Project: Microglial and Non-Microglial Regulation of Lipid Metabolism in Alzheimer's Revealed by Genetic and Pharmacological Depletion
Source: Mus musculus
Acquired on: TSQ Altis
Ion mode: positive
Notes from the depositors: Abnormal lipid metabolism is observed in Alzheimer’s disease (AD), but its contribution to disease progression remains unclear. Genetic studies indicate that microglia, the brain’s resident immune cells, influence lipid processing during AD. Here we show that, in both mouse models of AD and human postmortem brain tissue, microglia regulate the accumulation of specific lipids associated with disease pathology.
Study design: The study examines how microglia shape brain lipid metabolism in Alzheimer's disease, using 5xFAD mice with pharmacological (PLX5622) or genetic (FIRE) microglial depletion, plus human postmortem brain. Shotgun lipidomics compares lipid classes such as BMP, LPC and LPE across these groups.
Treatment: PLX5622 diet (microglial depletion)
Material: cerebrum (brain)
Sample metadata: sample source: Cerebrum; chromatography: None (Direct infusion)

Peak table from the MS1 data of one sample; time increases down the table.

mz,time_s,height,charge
614.0,39,1.7e5,-
921.8,40,2.8e5,-
689.3,40,2.8e5,-
986.2,40,2.3e5,-
522.1,40,2.0e5,-
638.9,41,2.5e5,-
638.1,41,2.3e5,-
587.0,41,2.2e5,-
577.0,41,2.0e5,-
510.3,41,1.9e5,-
610.5,41,1.9e5,-
626.8,41,1.5e5,-
556.7,41,1.2e5,-
956.6,42,2.8e5,-
942.3,42,2.6e5,-
658.9,42,2.4e5,-
662.9,42,2.4e5,-
969.0,42,2.3e5,-
716.9,42,2.2e5,-
597.8,42,1.9e5,-
650.0,42,1.8e5,-
957.0,43,2.8e5,-
719.1,43,2.6e5,-
948.6,43,2.6e5,-
627.7,43,2.5e5,-
560.1,43,1.9e5,-
959.9,43,1.9e5,-
520.9,43,1.7e5,-
665.8,43,1.6e5,-
555.9,43,1.5e5,-
641.8,43,1.5e5,-
582.2,43,1.4e5,-
920.4,44,2.8e5,-
661.6,44,2.7e5,-
974.7,44,2.7e5,-
940.9,44,2.6e5,-
637.4,44,2.5e5,-
576.5,44,2.3e5,-
570.1,44,1.3e5,-
977.5,45,2.7e5,-
952.9,45,2.7e5,-
934.6,45,2.6e5,-
954.9,45,2.6e5,1
550.6,45,2.4e5,-
602.3,45,2.4e5,-
667.0,45,2.3e5,-
596.1,45,2.2e5,-
659.9,45,2.1e5,-
578.5,45,2.1e5,-
581.4,45,2.0e5,-
684.9,45,1.6e5,-
918.6,46,2.8e5,-
971.2,46,2.7e5,-
613.1,46,2.6e5,-
604.0,46,2.5e5,-
565.4,46,2.3e5,-
677.8,46,1.7e5,-
990.6,47,2.8e5,-
920.9,47,2.7e5,-
558.5,47,2.7e5,-
631.1,47,2.5e5,-
635.5,47,2.2e5,-
608.4,47,1.8e5,-
590.6,48,2.8e5,-
623.0,48,2.7e5,-
611.3,48,2.3e5,-
658.6,48,2.2e5,-
645.9,48,2.1e5,-
949.9,49,2.6e5,-
627.4,49,2.3e5,-
662.4,49,2.1e5,-
589.0,49,2.1e5,-
636.5,49,1.8e5,-
969.9,50,2.7e5,-
639.5,50,2.5e5,-
592.9,50,2.3e5,-
609.9,50,2.1e5,-
664.7,50,2.0e5,-
660.7,50,1.9e5,-
940.3,50,1.8e5,-
594.6,50,1.7e5,-
586.5,50,1.3e5,-
891.0,51,2.5e5,-
858.0,51,2.5e5,-
934.9,51,2.5e5,-
924.0,51,2.3e5,-
626.4,51,1.8e5,-
580.8,51,1.7e5,-
591.9,51,1.7e5,-
986.6,52,2.7e5,-
980.3,52,2.4e5,-
666.0,52,1.8e5,-
552.1,52,1.5e5,-
504.2,52,1.5e5,-
689.6,53,2.6e5,-
952.6,53,2.4e5,-
591.2,53,2.2e5,-
606.4,53,2.2e5,-
575.0,53,2.0e5,-
597.3,53,2.0e5,-
